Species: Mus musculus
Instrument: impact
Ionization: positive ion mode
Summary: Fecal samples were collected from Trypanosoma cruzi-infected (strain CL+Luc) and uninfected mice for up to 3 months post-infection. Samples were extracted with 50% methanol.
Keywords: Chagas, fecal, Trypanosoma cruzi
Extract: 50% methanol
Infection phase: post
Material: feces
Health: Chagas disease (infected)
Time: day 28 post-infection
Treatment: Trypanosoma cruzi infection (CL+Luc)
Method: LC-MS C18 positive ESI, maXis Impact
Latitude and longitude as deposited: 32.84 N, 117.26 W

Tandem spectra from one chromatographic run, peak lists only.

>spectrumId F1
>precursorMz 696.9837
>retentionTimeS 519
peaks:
[693.9821, 47];
[693.4720, 86];
[680.4369, 34];
[679.4281, 45];
[670.9554, 42];
[670.4560, 63];
[621.3874, 41];
[563.3437, 54];
[505.3089, 57];
[447.2927, 58];
[447.2618, 64];
[389.2524, 48];
[389.2165, 51];
[313.2014, 34];
[233.1781, 59];
[175.1357, 100];
[157.1261, 57];
[157.1084, 39];
[133.0903, 38];
[117.0950, 93];
[117.0576, 36];
[115.0794, 36]
$$$$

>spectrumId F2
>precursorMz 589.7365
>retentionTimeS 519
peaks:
[587.0518, 24];
[586.7177, 32];
[586.3800, 22];
[567.3381, 48];
[563.3810, 41];
[509.2919, 36];
[505.3373, 60];
[447.2938, 100];
[440.2724, 32];
[393.2127, 56];
[390.2567, 24];
[389.2505, 76];
[382.2285, 31];
[371.2400, 31];
[331.2097, 28];
[313.2024, 28];
[233.1781, 24];
[186.1275, 23];
[175.1360, 61];
[133.0900, 55];
[117.0953, 53];
[115.0794, 25]
$$$$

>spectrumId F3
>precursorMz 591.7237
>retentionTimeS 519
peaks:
[591.7213, 100];
[589.0365, 3];
[567.3353, 5];
[563.3782, 5];
[509.2939, 3];
[505.3336, 8];
[469.2884, 3];
[451.2576, 3];
[448.3002, 5];
[447.2945, 13];
[440.2700, 3];
[411.2517, 3];
[393.2122, 6];
[389.2517, 9];
[371.2372, 3];
[331.2130, 5];
[313.2039, 5];
[233.1824, 3];
[175.1359, 7];
[133.0896, 6];
[117.0964, 6];
[89.0649, 4]
$$$$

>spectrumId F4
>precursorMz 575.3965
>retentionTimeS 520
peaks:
[572.3709, 21];
[567.3363, 17];
[564.3770, 22];
[563.3743, 60];
[523.3035, 26];
[505.3356, 56];
[476.3048, 21];
[447.2899, 69];
[407.2268, 34];
[389.2537, 100];
[360.2166, 21];
[349.1846, 30];
[331.2086, 20];
[313.2005, 29];
[273.1677, 17];
[233.1785, 27];
[175.1366, 56];
[157.1266, 16];
[133.0905, 41];
[117.0955, 84];
[115.0789, 20];
[99.0839, 22]
$$$$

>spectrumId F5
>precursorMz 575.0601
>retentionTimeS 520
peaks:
[573.4202, 27];
[573.3786, 23];
[572.7162, 22];
[572.0334, 22];
[563.3677, 45];
[523.3104, 36];
[506.3465, 24];
[505.3363, 59];
[476.2947, 25];
[447.2937, 100];
[429.2816, 21];
[418.2594, 36];
[407.2285, 37];
[389.2528, 93];
[371.2454, 25];
[349.1860, 33];
[331.2129, 36];
[313.2017, 49];
[175.1373, 53];
[133.0914, 33];
[117.0949, 73];
[87.0480, 25]
$$$$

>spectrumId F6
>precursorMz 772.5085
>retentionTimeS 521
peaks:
[772.5085, 100];
[767.4769, 4];
[709.4351, 3];
[651.3934, 3];
[593.3513, 3];
[563.3734, 2];
[535.3074, 2];
[505.3370, 3];
[477.2731, 3];
[447.2914, 3];
[419.2270, 3];
[389.2523, 5];
[331.2110, 2];
[313.2002, 2];
[233.1770, 3];
[186.1283, 4];
[175.1367, 6];
[157.1237, 3];
[157.1093, 3];
[117.0947, 8];
[103.0429, 2];
[99.0842, 3]
$$$$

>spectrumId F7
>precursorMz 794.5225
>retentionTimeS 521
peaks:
[794.5213, 100];
[791.8476, 2];
[753.4605, 3];
[695.4216, 3];
[637.3780, 3];
[579.3375, 4];
[563.3736, 2];
[505.3391, 3];
[463.2545, 2];
[447.2974, 5];
[405.2111, 2];
[389.2537, 3];
[347.1696, 2];
[291.2209, 2];
[233.1778, 4];
[186.1278, 4];
[175.1365, 6];
[157.1261, 3];
[117.0949, 7];
[115.0801, 2];
[103.0418, 3];
[99.0853, 3]
$$$$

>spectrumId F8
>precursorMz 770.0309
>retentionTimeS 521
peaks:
[767.4793, 35];
[766.5065, 32];
[709.4337, 26];
[651.3891, 41];
[593.3517, 27];
[563.3760, 28];
[505.3353, 30];
[477.2650, 29];
[447.2939, 39];
[419.2291, 27];
[389.2537, 31];
[361.1902, 27];
[233.1786, 46];
[215.1480, 27];
[186.1287, 35];
[175.1361, 64];
[157.1257, 36];
[157.1069, 23];
[117.0953, 100];
[115.0792, 25];
[103.0425, 22];
[99.0846, 40]
$$$$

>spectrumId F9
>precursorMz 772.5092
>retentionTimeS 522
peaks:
[772.5078, 100];
[767.4799, 3];
[709.4320, 3];
[651.3931, 3];
[593.3502, 3];
[563.3760, 2];
[535.3112, 3];
[505.3350, 3];
[477.2692, 2];
[447.2944, 4];
[419.2285, 3];
[389.2547, 4];
[361.1848, 2];
[331.2117, 2];
[233.1752, 2];
[186.1287, 2];
[175.1365, 5];
[157.1250, 2];
[157.1081, 3];
[117.0947, 7];
[99.0831, 2];
[87.0493, 2]
$$$$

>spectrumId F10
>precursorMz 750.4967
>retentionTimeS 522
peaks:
[750.4942, 100];
[748.4944, 3];
[748.1530, 7];
[747.8215, 10];
[747.4838, 8];
[723.4513, 3];
[665.4067, 2];
[607.3708, 4];
[563.3788, 2];
[549.3249, 3];
[505.3326, 2];
[491.2850, 2];
[447.2941, 4];
[433.2434, 2];
[389.2522, 2];
[375.2003, 2];
[186.1266, 3];
[175.1368, 6];
[157.1266, 2];
[157.1060, 2];
[117.0942, 7];
[103.0435, 2]
$$$$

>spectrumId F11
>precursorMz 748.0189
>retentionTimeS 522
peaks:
[745.8453, 23];
[745.5145, 52];
[745.1781, 75];
[744.8476, 60];
[744.4874, 34];
[723.4520, 23];
[665.4157, 30];
[607.3608, 27];
[549.3249, 30];
[505.3326, 25];
[491.2841, 25];
[447.2907, 43];
[433.2428, 34];
[389.2516, 57];
[375.2043, 24];
[233.1776, 52];
[186.1279, 42];
[175.1371, 100];
[157.1250, 36];
[117.0944, 87];
[103.0428, 59];
[99.0842, 44]
$$$$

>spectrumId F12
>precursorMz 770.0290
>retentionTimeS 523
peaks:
[768.4790, 29];
[767.4740, 42];
[767.0195, 32];
[766.5171, 53];
[709.4341, 38];
[651.3936, 33];
[593.3516, 36];
[563.3776, 27];
[535.3105, 31];
[505.3357, 32];
[477.2743, 27];
[447.2936, 45];
[419.2285, 35];
[389.2497, 33];
[331.2120, 30];
[233.1774, 48];
[186.1257, 29];
[175.1367, 100];
[157.1266, 43];
[117.0947, 99];
[103.0432, 34];
[99.0850, 30]
$$$$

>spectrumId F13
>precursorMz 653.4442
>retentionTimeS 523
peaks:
[651.4194, 48];
[650.7453, 35];
[650.4205, 63];
[650.0880, 38];
[641.3698, 27];
[593.3789, 29];
[563.3771, 40];
[505.3355, 46];
[477.2998, 27];
[447.2912, 51];
[389.2504, 62];
[331.2096, 25];
[313.1999, 27];
[233.1757, 30];
[177.1151, 50];
[175.1373, 100];
[133.0904, 82];
[117.0953, 98];
[115.0797, 34];
[99.0839, 41];
[89.0647, 35];
[87.0478, 34]
$$$$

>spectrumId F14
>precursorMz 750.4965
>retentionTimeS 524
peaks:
[750.4953, 100];
[748.4857, 3];
[748.1512, 6];
[747.8197, 9];
[747.4882, 9];
[723.4493, 3];
[665.4136, 3];
[607.3660, 3];
[549.3297, 3];
[505.3369, 3];
[491.2855, 2];
[447.2961, 4];
[433.2437, 3];
[389.2519, 4];
[375.2036, 2];
[233.1796, 2];
[186.1276, 3];
[175.1357, 5];
[157.1244, 2];
[157.1086, 3];
[117.0952, 6];
[103.0415, 2]
$$$$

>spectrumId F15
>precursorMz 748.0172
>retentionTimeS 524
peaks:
[745.8525, 32];
[745.5165, 54];
[745.1755, 81];
[744.8509, 58];
[744.4991, 36];
[723.4526, 29];
[665.4139, 33];
[607.3669, 27];
[549.3325, 27];
[491.2844, 31];
[447.2940, 37];
[433.2457, 34];
[389.2512, 31];
[233.1778, 42];
[186.1273, 32];
[175.1365, 62];
[157.1258, 28];
[117.0951, 100];
[115.0809, 32];
[108.0906, 25];
[103.0434, 30];
[99.0833, 27]
$$$$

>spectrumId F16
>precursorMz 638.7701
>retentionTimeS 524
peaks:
[636.0854, 28];
[635.7501, 41];
[635.4099, 48];
[625.3730, 23];
[621.4222, 40];
[597.3483, 33];
[563.3781, 34];
[505.3360, 64];
[481.2631, 22];
[447.2951, 73];
[433.2782, 23];
[389.2547, 65];
[331.2098, 38];
[233.1771, 27];
[177.1180, 34];
[175.1343, 47];
[166.0950, 26];
[157.1261, 40];
[144.0818, 23];
[133.0899, 62];
[117.0958, 100];
[115.0787, 32]
$$$$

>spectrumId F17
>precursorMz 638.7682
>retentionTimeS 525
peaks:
[635.7319, 24];
[635.4064, 28];
[621.4217, 36];
[597.3471, 45];
[563.3761, 46];
[539.3029, 25];
[513.3132, 28];
[505.3348, 45];
[448.2966, 24];
[447.2932, 61];
[433.2762, 29];
[389.2527, 100];
[371.2373, 23];
[313.1996, 30];
[233.1809, 25];
[175.1375, 54];
[157.1263, 28];
[144.0827, 29];
[133.0901, 56];
[117.0945, 65];
[115.0790, 29];
[99.0844, 25]
$$$$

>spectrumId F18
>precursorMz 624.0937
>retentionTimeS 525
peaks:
[622.0305, 86];
[621.4122, 73];
[621.0668, 74];
[620.7347, 44];
[563.3749, 31];
[553.3218, 29];
[505.3369, 65];
[491.3221, 28];
[447.2927, 85];
[433.2755, 32];
[393.2117, 28];
[389.2555, 65];
[331.2076, 41];
[313.2038, 29];
[233.1797, 50];
[177.1142, 68];
[175.1364, 63];
[157.1253, 34];
[133.0895, 84];
[117.0950, 100];
[99.0845, 31];
[87.0483, 42]
$$$$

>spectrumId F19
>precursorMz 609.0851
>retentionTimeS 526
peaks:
[607.0655, 23];
[606.7303, 67];
[606.3947, 100];
[606.0602, 90];
[563.3761, 42];
[505.3304, 28];
[476.2836, 23];
[447.2965, 33];
[419.2647, 23];
[407.1914, 24];
[389.2542, 44];
[331.2112, 26];
[313.2035, 22];
[233.1751, 25];
[177.1175, 25];
[175.1378, 49];
[157.1252, 31];
[144.0810, 23];
[133.0894, 56];
[117.0952, 54];
[89.0639, 52];
[87.0482, 22]
$$$$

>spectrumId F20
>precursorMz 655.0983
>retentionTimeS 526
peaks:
[655.0948, 100];
[641.3665, 6];
[621.4128, 7];
[564.3540, 5];
[563.3770, 13];
[505.3349, 15];
[448.2999, 7];
[447.2929, 17];
[429.2852, 6];
[389.2523, 15];
[331.2095, 7];
[313.2021, 6];
[233.1787, 9];
[186.1291, 6];
[177.1163, 5];
[175.1376, 9];
[157.1273, 10];
[157.1086, 7];
[117.0953, 17];
[115.0797, 5];
[101.1003, 5];
[89.0649, 5]
$$$$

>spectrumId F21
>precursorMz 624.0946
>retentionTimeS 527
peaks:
[622.0327, 40];
[621.4167, 64];
[620.7331, 32];
[611.3644, 38];
[607.3890, 31];
[563.3773, 44];
[553.3267, 37];
[505.3356, 38];
[495.2810, 28];
[491.3095, 34];
[448.2947, 29];
[447.2924, 61];
[437.2362, 40];
[389.2538, 83];
[313.2033, 41];
[233.1777, 39];
[177.1169, 38];
[175.1373, 54];
[157.1256, 33];
[133.0895, 60];
[117.0947, 100];
[115.0790, 27]
$$$$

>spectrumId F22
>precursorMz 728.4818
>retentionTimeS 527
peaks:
[728.4827, 100];
[703.7949, 3];
[703.4625, 2];
[699.4805, 2];
[679.4242, 3];
[621.3792, 2];
[563.3440, 2];
[505.2963, 3];
[447.2935, 4];
[447.2656, 3];
[389.2541, 4];
[389.2198, 2];
[331.2094, 2];
[233.1777, 2];
[186.1268, 4];
[177.1178, 1];
[175.1378, 5];
[157.1104, 2];
[117.0946, 7];
[117.0588, 2];
[115.0793, 2];
[99.0846, 2]
$$$$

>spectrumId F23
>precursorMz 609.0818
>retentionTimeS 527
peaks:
[607.0448, 21];
[606.7379, 31];
[606.3994, 51];
[606.0593, 77];
[567.3297, 25];
[563.3784, 34];
[527.3350, 21];
[505.3371, 66];
[498.3113, 26];
[447.2927, 79];
[393.2121, 40];
[389.2513, 65];
[331.2103, 43];
[313.2039, 27];
[177.1168, 23];
[175.1365, 66];
[133.0907, 57];
[117.0947, 100];
[115.0800, 33];
[99.0851, 41];
[89.0631, 21];
[87.0488, 27]
$$$$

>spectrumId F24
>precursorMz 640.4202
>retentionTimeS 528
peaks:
[640.4217, 100];
[638.7196, 5];
[638.3885, 7];
[637.4058, 4];
[621.4167, 4];
[597.3547, 4];
[571.3599, 3];
[563.3765, 7];
[539.3016, 4];
[513.3205, 4];
[505.3374, 11];
[481.2646, 5];
[455.2735, 5];
[447.2933, 10];
[389.2535, 9];
[371.2405, 3];
[331.2149, 5];
[177.1159, 5];
[175.1354, 11];
[133.0896, 6];
[117.0948, 13];
[87.0468, 3]
$$$$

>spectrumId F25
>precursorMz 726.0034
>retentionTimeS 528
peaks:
[723.4720, 25];
[722.4928, 28];
[703.8021, 24];
[699.9844, 31];
[699.4797, 37];
[679.4323, 43];
[621.3851, 34];
[563.3466, 51];
[505.3298, 50];
[447.2936, 50];
[447.2591, 52];
[389.2537, 68];
[389.2175, 44];
[331.2149, 26];
[233.1778, 49];
[186.1272, 31];
[175.1371, 100];
[157.1254, 57];
[117.0951, 100];
[117.0578, 43];
[115.0791, 25];
[87.0482, 30]
$$$$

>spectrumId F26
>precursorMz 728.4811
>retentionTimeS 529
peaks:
[728.4811, 100];
[699.4838, 2];
[679.4238, 3];
[621.3914, 2];
[563.3461, 3];
[505.3297, 2];
[505.3001, 2];
[447.2903, 4];
[447.2624, 3];
[389.2521, 4];
[389.2208, 3];
[331.2118, 2];
[313.1999, 2];
[233.1764, 3];
[186.1266, 2];
[175.1364, 5];
[157.1239, 2];
[157.1073, 2];
[117.0952, 6];
[117.0578, 3];
[115.0801, 2];
[99.0849, 2]
$$$$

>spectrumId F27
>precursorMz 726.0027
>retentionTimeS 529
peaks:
[722.4913, 57];
[703.7886, 40];
[699.9800, 38];
[699.4816, 43];
[679.4262, 44];
[621.3818, 38];
[563.3741, 40];
[505.3039, 38];
[447.2898, 51];
[447.2612, 42];
[389.2518, 67];
[389.2147, 62];
[331.2096, 36];
[233.1782, 49];
[186.1268, 48];
[175.1362, 64];
[157.1257, 44];
[157.1087, 36];
[117.0947, 100];
[117.0574, 40];
[99.0851, 40];
[87.0479, 36]
$$$$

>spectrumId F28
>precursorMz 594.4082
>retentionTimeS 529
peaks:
[592.3799, 36];
[592.0587, 53];
[591.7186, 58];
[591.3842, 69];
[581.3508, 34];
[564.3808, 29];
[563.3755, 67];
[506.3485, 29];
[505.3343, 65];
[448.2965, 29];
[447.2934, 80];
[407.2265, 31];
[389.2524, 100];
[371.2397, 32];
[349.1884, 33];
[331.2094, 46];
[313.1979, 33];
[175.1351, 64];
[133.0893, 49];
[117.0953, 93];
[99.0853, 34];
[87.0480, 33]
$$$$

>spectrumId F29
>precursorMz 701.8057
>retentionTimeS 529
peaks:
[699.9713, 81];
[699.4661, 100];
[698.7845, 11];
[698.4542, 10];
[670.9595, 14];
[670.4497, 13];
[644.1014, 7];
[637.4082, 7];
[505.3315, 10];
[421.2450, 7];
[233.1783, 11];
[177.1153, 8];
[175.1360, 18];
[166.0934, 8];
[157.1246, 7];
[144.0789, 9];
[133.0884, 20];
[117.0924, 15];
[115.0786, 12];
[99.0842, 10];
[89.0644, 17];
[87.0485, 9]
$$$$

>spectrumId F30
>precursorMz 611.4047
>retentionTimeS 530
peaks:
[611.4033, 100];
[609.3766, 5];
[567.3380, 7];
[563.3808, 13];
[527.3376, 7];
[509.2956, 5];
[505.3380, 13];
[498.8097, 6];
[498.3117, 6];
[448.2987, 6];
[447.2940, 18];
[440.2690, 9];
[411.2503, 8];
[393.2107, 7];
[389.2513, 20];
[353.2065, 5];
[331.2120, 6];
[313.1985, 8];
[175.1362, 11];
[133.0898, 7];
[117.0949, 14];
[89.0638, 6]
$$$$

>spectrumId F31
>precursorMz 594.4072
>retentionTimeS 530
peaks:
[592.3833, 32];
[591.7210, 26];
[591.3851, 59];
[581.3500, 34];
[563.3733, 55];
[523.3080, 36];
[505.3337, 84];
[465.2709, 25];
[448.2981, 28];
[447.2956, 94];
[407.2256, 38];
[389.2511, 100];
[371.2407, 30];
[349.1852, 34];
[331.2097, 35];
[313.1998, 39];
[175.1361, 51];
[133.0889, 32];
[117.0954, 87];
[115.0787, 31];
[89.0638, 30];
[87.0478, 26]
$$$$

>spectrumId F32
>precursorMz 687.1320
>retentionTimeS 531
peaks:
[685.4500, 39];
[685.2216, 25];
[684.9508, 24];
[684.7816, 37];
[684.4468, 38];
[684.1066, 27];
[629.7504, 27];
[623.3845, 24];
[507.3198, 26];
[505.3333, 24];
[491.3075, 24];
[447.2911, 38];
[233.1769, 32];
[177.1150, 42];
[175.1364, 63];
[166.0936, 27];
[157.1256, 33];
[133.0903, 79];
[117.0952, 100];
[99.0851, 28];
[89.0644, 59];
[87.0501, 30]
$$$$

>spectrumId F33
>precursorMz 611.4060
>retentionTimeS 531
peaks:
[611.4020, 100];
[609.3734, 5];
[608.0491, 6];
[567.3345, 8];
[563.3777, 11];
[556.3574, 6];
[509.2938, 8];
[505.3338, 11];
[498.3047, 6];
[448.2982, 7];
[447.2961, 20];
[440.2686, 8];
[411.2479, 9];
[393.2084, 10];
[389.2514, 19];
[331.2108, 7];
[188.1094, 5];
[175.1365, 11];
[133.0921, 7];
[117.0948, 20];
[99.0833, 5];
[87.0486, 5]
$$$$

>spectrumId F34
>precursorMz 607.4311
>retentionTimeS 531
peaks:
[605.7229, 75];
[605.3895, 100];
[581.3859, 23];
[567.3419, 24];
[563.3708, 27];
[509.2989, 19];
[505.3371, 55];
[448.2960, 19];
[447.2930, 56];
[440.2701, 20];
[393.2096, 35];
[389.2520, 51];
[371.2448, 20];
[331.2112, 23];
[313.1997, 24];
[233.1785, 19];
[177.1162, 29];
[175.1364, 40];
[133.0903, 36];
[117.0955, 53];
[115.0795, 22];
[99.0846, 21]
$$$$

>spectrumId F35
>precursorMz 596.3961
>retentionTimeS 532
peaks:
[596.3948, 100];
[581.3500, 7];
[563.3769, 11];
[523.3100, 3];
[505.3349, 14];
[476.8050, 3];
[448.3004, 5];
[447.2903, 13];
[418.2588, 5];
[407.2314, 5];
[390.2634, 4];
[389.2535, 14];
[371.2432, 5];
[349.1840, 7];
[331.2118, 9];
[313.2021, 8];
[233.1785, 5];
[175.1353, 6];
[133.0911, 4];
[117.0953, 11];
[115.0798, 6];
[89.0637, 5]
$$$$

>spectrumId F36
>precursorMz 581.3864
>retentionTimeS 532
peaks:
[581.3845, 100];
[563.3735, 5];
[537.3292, 3];
[512.3259, 3];
[505.3374, 8];
[479.2845, 4];
[454.2809, 4];
[447.2982, 12];
[425.2675, 4];
[421.2460, 4];
[389.2566, 13];
[380.2488, 3];
[371.2410, 4];
[363.2019, 8];
[331.2148, 4];
[313.2021, 7];
[305.1605, 4];
[177.1162, 4];
[175.1375, 9];
[157.1266, 4];
[133.0897, 5];
[117.0954, 10]
$$$$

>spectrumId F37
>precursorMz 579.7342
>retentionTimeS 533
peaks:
[577.0424, 33];
[570.3804, 24];
[563.3826, 40];
[537.3239, 29];
[505.3363, 65];
[483.3112, 29];
[479.2851, 30];
[448.2975, 23];
[447.2940, 100];
[425.2684, 33];
[389.2534, 92];
[371.2454, 32];
[367.2222, 23];
[363.1978, 28];
[331.2125, 34];
[313.1981, 34];
[305.1616, 26];
[233.1762, 31];
[175.1376, 64];
[157.1273, 25];
[117.0953, 90];
[87.0489, 32]
$$$$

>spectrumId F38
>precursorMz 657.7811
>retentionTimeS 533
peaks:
[655.4281, 66];
[655.0961, 92];
[654.7619, 100];
[653.4078, 31];
[637.4213, 30];
[623.3995, 33];
[621.4196, 34];
[563.3817, 41];
[505.3266, 34];
[449.2771, 32];
[447.2957, 51];
[389.2546, 52];
[331.2116, 30];
[233.1778, 47];
[177.1160, 36];
[175.1378, 70];
[157.1276, 62];
[133.0900, 57];
[117.0956, 93];
[115.0788, 50];
[99.0850, 31];
[89.0647, 42]
$$$$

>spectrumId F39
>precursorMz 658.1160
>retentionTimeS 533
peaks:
[655.4306, 46];
[655.0983, 81];
[654.7591, 47];
[637.4130, 24];
[563.3752, 35];
[535.3495, 26];
[505.3407, 40];
[477.3041, 27];
[447.2945, 62];
[419.2659, 26];
[389.2546, 35];
[313.2006, 29];
[233.1794, 32];
[177.1184, 37];
[175.1371, 45];
[151.0907, 24];
[133.0901, 73];
[117.0946, 100];
[115.0793, 44];
[99.0842, 57];
[89.0627, 23];
[87.0484, 27]
$$$$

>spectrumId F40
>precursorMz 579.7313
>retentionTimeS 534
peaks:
[577.0435, 25];
[576.7100, 34];
[563.3779, 49];
[537.3278, 43];
[505.3378, 44];
[479.2865, 28];
[448.3041, 26];
[447.2954, 100];
[425.2668, 29];
[409.2702, 24];
[390.2555, 29];
[389.2556, 60];
[371.2384, 26];
[363.1996, 29];
[331.2121, 36];
[313.2034, 26];
[305.1614, 35];
[175.1362, 40];
[133.0894, 38];
[117.0948, 61];
[99.0831, 26];
[87.0483, 33]
$$$$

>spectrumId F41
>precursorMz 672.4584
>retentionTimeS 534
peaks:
[670.4581, 100];
[669.9556, 12];
[669.7682, 5];
[669.4476, 23];
[669.1024, 5];
[563.3725, 4];
[505.3354, 7];
[447.2948, 8];
[389.2501, 7];
[233.1781, 5];
[177.1159, 5];
[175.1374, 8];
[144.0814, 4];
[133.0910, 10];
[117.0946, 10];
[115.0790, 4]
$$$$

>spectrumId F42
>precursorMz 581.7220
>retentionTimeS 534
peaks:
[581.7191, 100];
[563.3783, 4];
[541.3544, 3];
[537.3249, 4];
[512.3259, 3];
[505.3382, 8];
[479.2905, 4];
[454.2846, 3];
[447.2971, 11];
[425.2657, 3];
[421.2421, 3];
[389.2520, 10];
[371.2438, 4];
[363.2062, 3];
[331.2172, 4];
[313.2016, 6];
[305.1599, 3];
[299.1422, 7];
[255.1614, 4];
[157.1084, 3];
[133.0900, 3];
[117.0955, 10]
$$$$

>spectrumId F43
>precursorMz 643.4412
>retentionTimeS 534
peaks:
[641.4385, 39];
[641.0920, 31];
[640.7517, 59];
[640.4219, 100];
[640.0848, 71];
[521.3291, 22];
[505.3331, 33];
[477.3054, 23];
[463.2884, 27];
[447.2973, 34];
[433.2804, 22];
[419.2657, 27];
[389.2482, 33];
[233.1783, 31];
[177.1145, 34];
[175.1377, 37];
[157.1264, 32];
[133.0901, 56];
[117.0949, 77];
[99.0854, 35];
[89.0641, 35];
[87.0489, 28]
$$$$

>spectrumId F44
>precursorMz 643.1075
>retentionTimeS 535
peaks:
[641.4314, 32];
[641.0864, 34];
[640.7551, 48];
[640.4180, 79];
[640.0887, 97];
[621.4203, 30];
[595.3682, 31];
[563.3799, 36];
[505.3367, 56];
[447.2964, 48];
[419.2625, 31];
[389.2514, 49];
[233.1788, 29];
[177.1161, 40];
[175.1355, 56];
[157.1252, 37];
[133.0906, 71];
[117.0951, 100];
[115.0796, 49];
[99.0834, 34];
[89.0638, 77];
[87.0477, 47]
$$$$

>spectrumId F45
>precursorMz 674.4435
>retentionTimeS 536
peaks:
[674.4437, 100];
[671.9592, 6];
[671.4611, 22];
[670.9599, 30];
[641.3698, 4];
[593.3632, 5];
[583.3357, 5];
[564.3686, 5];
[563.3755, 7];
[505.3333, 11];
[477.2957, 4];
[447.2934, 9];
[389.2545, 10];
[313.2008, 4];
[233.1791, 5];
[177.1174, 6];
[175.1377, 11];
[133.0896, 11];
[117.0948, 17];
[115.0797, 6];
[89.0638, 4];
[87.0485, 6]
$$$$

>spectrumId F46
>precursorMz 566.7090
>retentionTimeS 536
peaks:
[566.7081, 100];
[564.0185, 4];
[563.3745, 8];
[551.3373, 4];
[519.3362, 3];
[506.3376, 3];
[505.3369, 9];
[461.2865, 4];
[447.2957, 10];
[435.2593, 5];
[403.2538, 3];
[389.2522, 14];
[371.2399, 3];
[331.2142, 6];
[313.1976, 4];
[233.1772, 3];
[175.1362, 5];
[151.0895, 4];
[133.0905, 5];
[117.0943, 8];
[89.0659, 3];
[87.0475, 4]
$$$$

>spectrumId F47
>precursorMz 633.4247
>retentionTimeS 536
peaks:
[631.4175, 9];
[631.0852, 24];
[630.7530, 55];
[630.4168, 100];
[630.0811, 68];
[505.3381, 5];
[447.2919, 4];
[389.2495, 5];
[175.1349, 5];
[133.0897, 6];
[117.0954, 11]
$$$$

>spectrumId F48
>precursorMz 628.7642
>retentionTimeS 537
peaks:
[626.4094, 28];
[626.0784, 59];
[625.7433, 89];
[625.4047, 100];
[621.4221, 36];
[563.3745, 31];
[505.3344, 34];
[469.2884, 26];
[447.2872, 49];
[393.2132, 30];
[389.2519, 56];
[375.2375, 30];
[331.2095, 26];
[313.2037, 34];
[177.1152, 37];
[175.1372, 92];
[157.1268, 33];
[133.0905, 62];
[117.0946, 58];
[115.0806, 41];
[99.0850, 63];
[89.0642, 35]
$$$$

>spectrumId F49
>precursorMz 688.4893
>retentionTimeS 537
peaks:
[685.4595, 31];
[679.4570, 40];
[621.4193, 48];
[564.3799, 23];
[563.3784, 66];
[506.3425, 27];
[505.3381, 71];
[448.3050, 25];
[447.2940, 85];
[389.2529, 88];
[371.2386, 23];
[331.2069, 27];
[313.1997, 26];
[233.1785, 42];
[175.1361, 98];
[157.1255, 40];
[117.0941, 100];
[115.0793, 36];
[108.0903, 30];
[99.0852, 35];
[89.0654, 21];
[87.0494, 35]
$$$$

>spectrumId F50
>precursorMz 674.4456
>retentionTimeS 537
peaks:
[674.4439, 100];
[672.7448, 7];
[671.9609, 5];
[671.4592, 14];
[670.9541, 29];
[651.4150, 5];
[641.3681, 6];
[593.3690, 7];
[564.3481, 5];
[563.3771, 11];
[506.3091, 5];
[505.3259, 5];
[447.2943, 11];
[389.2511, 7];
[233.1801, 6];
[175.1364, 10];
[157.1257, 6];
[133.0881, 6];
[117.0944, 16];
[115.0789, 7];
[99.0853, 5];
[87.0482, 9]
$$$$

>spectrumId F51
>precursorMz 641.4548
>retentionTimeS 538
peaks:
[639.7485, 47];
[639.4077, 80];
[621.4172, 42];
[615.7425, 44];
[611.3625, 52];
[563.3735, 51];
[553.3193, 48];
[505.3361, 66];
[491.3076, 45];
[447.2942, 96];
[437.2378, 39];
[433.2643, 37];
[389.2543, 100];
[371.2412, 36];
[331.2141, 34];
[186.1268, 34];
[175.1355, 71];
[157.1260, 51];
[133.0884, 68];
[117.0947, 86];
[99.0859, 34];
[89.0649, 48]
$$$$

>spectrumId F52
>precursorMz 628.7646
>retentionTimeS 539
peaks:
[625.7389, 44];
[625.4082, 83];
[621.4197, 30];
[567.3340, 34];
[563.3770, 45];
[505.3340, 52];
[498.3094, 28];
[469.2921, 27];
[447.2936, 81];
[393.2093, 39];
[389.2511, 69];
[331.2150, 27];
[313.1991, 31];
[233.1788, 32];
[177.1153, 29];
[175.1372, 52];
[157.1257, 30];
[133.0900, 72];
[117.0946, 100];
[115.0789, 34];
[99.0851, 30];
[89.0641, 34]
$$$$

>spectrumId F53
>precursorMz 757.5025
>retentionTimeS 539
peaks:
[757.5019, 100];
[737.4788, 4];
[679.4388, 3];
[621.3864, 3];
[563.3679, 4];
[563.3489, 3];
[506.3360, 2];
[505.3329, 5];
[505.3030, 4];
[447.2925, 6];
[447.2569, 4];
[389.2522, 5];
[389.2190, 2];
[331.2110, 2];
[233.1782, 4];
[186.1269, 3];
[175.1359, 6];
[157.1251, 3];
[157.1082, 3];
[117.0947, 8];
[117.0583, 3];
[99.0841, 2]
$$$$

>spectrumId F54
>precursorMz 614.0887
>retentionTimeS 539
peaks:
[612.3950, 30];
[611.8916, 53];
[611.3939, 100];
[611.0688, 42];
[610.7300, 33];
[581.3502, 17];
[563.3818, 15];
[505.3317, 35];
[447.2888, 40];
[419.2591, 15];
[407.2243, 16];
[389.2522, 30];
[331.2093, 16];
[313.2012, 17];
[233.1792, 14];
[175.1362, 40];
[157.1259, 18];
[133.0916, 29];
[117.0944, 42];
[99.0841, 20];
[89.0626, 16];
[87.0477, 16]
$$$$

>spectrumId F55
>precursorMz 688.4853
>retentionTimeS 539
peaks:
[685.4590, 24];
[685.2158, 27];
[681.4381, 24];
[679.4586, 27];
[621.4161, 39];
[563.3755, 34];
[505.3341, 55];
[448.2977, 27];
[447.2932, 74];
[389.2517, 75];
[349.1894, 20];
[313.1998, 33];
[233.1761, 34];
[177.1149, 26];
[175.1367, 88];
[157.1274, 46];
[133.0897, 58];
[117.0947, 100];
[115.0780, 41];
[99.0848, 37];
[89.0638, 30];
[87.0485, 33]
$$$$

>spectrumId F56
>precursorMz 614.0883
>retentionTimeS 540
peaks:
[612.3923, 45];
[611.8897, 82];
[611.3925, 97];
[611.0699, 43];
[581.3497, 24];
[563.3718, 45];
[523.3127, 27];
[505.3323, 70];
[447.2912, 100];
[418.2571, 33];
[407.2272, 34];
[389.2480, 79];
[349.1857, 26];
[331.2052, 23];
[313.2011, 26];
[233.1760, 32];
[175.1364, 48];
[157.1263, 27];
[133.0892, 35];
[117.0947, 100];
[115.0788, 30];
[89.0635, 36]
$$$$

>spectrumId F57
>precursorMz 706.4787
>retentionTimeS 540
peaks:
[704.1275, 26];
[703.7868, 44];
[703.4557, 43];
[703.1143, 22];
[670.9563, 45];
[670.4652, 26];
[579.3719, 20];
[461.2816, 25];
[447.2891, 20];
[389.2482, 22];
[377.2172, 22];
[233.1770, 24];
[177.1175, 35];
[175.1356, 52];
[166.0948, 22];
[157.1258, 32];
[133.0885, 49];
[117.0950, 100];
[115.0787, 33];
[99.0843, 26];
[89.0638, 40];
[87.0485, 21]
$$$$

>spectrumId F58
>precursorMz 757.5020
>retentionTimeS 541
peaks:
[757.5018, 100];
[737.4812, 4];
[679.4458, 3];
[621.4094, 4];
[563.3502, 5];
[505.3343, 7];
[505.3062, 3];
[447.2952, 7];
[389.2528, 5];
[389.2170, 3];
[331.2100, 3];
[313.2024, 2];
[233.1778, 5];
[186.1282, 3];
[175.1353, 8];
[157.1264, 4];
[157.1061, 3];
[117.0943, 11];
[117.0583, 2];
[115.0790, 3];
[99.0856, 2];
[87.0482, 2]
$$$$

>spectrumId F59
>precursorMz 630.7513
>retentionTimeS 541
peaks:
[630.7511, 100];
[628.3849, 10];
[625.3815, 12];
[621.4210, 11];
[563.3775, 14];
[527.3349, 10];
[505.3315, 14];
[498.3103, 9];
[469.2895, 10];
[447.2936, 19];
[440.2715, 8];
[393.2119, 15];
[389.2505, 23];
[355.0713, 22];
[331.2096, 10];
[313.2007, 10];
[299.0652, 11];
[285.0126, 9];
[233.1781, 8];
[223.0664, 14];
[175.1362, 10];
[117.0949, 18]
$$$$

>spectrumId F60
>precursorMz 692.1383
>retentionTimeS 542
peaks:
[689.4468, 30];
[689.1143, 46];
[688.7810, 36];
[679.4580, 19];
[621.4172, 31];
[579.3724, 21];
[563.3755, 30];
[521.3271, 19];
[505.3338, 48];
[447.2939, 57];
[435.2602, 20];
[391.2347, 20];
[389.2505, 55];
[233.1781, 32];
[177.1165, 30];
[175.1363, 67];
[157.1258, 36];
[133.0896, 46];
[117.0948, 100];
[115.0791, 44];
[99.0842, 48];
[89.0634, 28]
$$$$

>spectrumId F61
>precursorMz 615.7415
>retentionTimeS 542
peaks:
[615.7405, 100];
[581.3519, 6];
[563.3755, 8];
[523.3167, 4];
[506.3363, 5];
[505.3309, 12];
[476.3034, 5];
[465.2712, 4];
[448.2958, 4];
[447.2938, 19];
[418.2575, 5];
[407.2265, 5];
[390.2561, 4];
[389.2530, 11];
[349.1848, 7];
[331.2079, 5];
[313.2011, 5];
[175.1371, 7];
[157.1082, 4];
[133.0896, 6];
[117.0950, 9];
[89.0640, 4]
$$$$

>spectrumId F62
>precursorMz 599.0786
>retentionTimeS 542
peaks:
[596.7265, 27];
[596.3827, 52];
[596.0577, 54];
[595.7130, 26];
[595.3671, 53];
[563.3751, 60];
[537.3250, 42];
[505.3346, 62];
[479.2816, 30];
[454.2822, 27];
[447.2941, 100];
[433.2770, 26];
[421.2436, 42];
[389.2534, 93];
[371.2442, 37];
[363.2038, 25];
[331.2110, 40];
[313.2030, 48];
[186.1302, 30];
[175.1373, 71];
[133.0900, 34];
[117.0949, 94]
$$$$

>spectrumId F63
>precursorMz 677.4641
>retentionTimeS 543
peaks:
[675.1139, 30];
[674.7808, 52];
[674.4442, 100];
[674.1060, 62];
[653.4086, 25];
[625.3795, 21];
[623.3992, 24];
[593.3888, 22];
[419.2595, 21];
[391.2336, 23];
[389.2460, 23];
[349.1886, 20];
[233.1772, 28];
[177.1168, 28];
[175.1370, 59];
[157.1272, 27];
[133.0908, 63];
[117.0957, 79];
[115.0791, 22];
[99.0851, 20];
[89.0635, 40];
[87.0474, 24]
$$$$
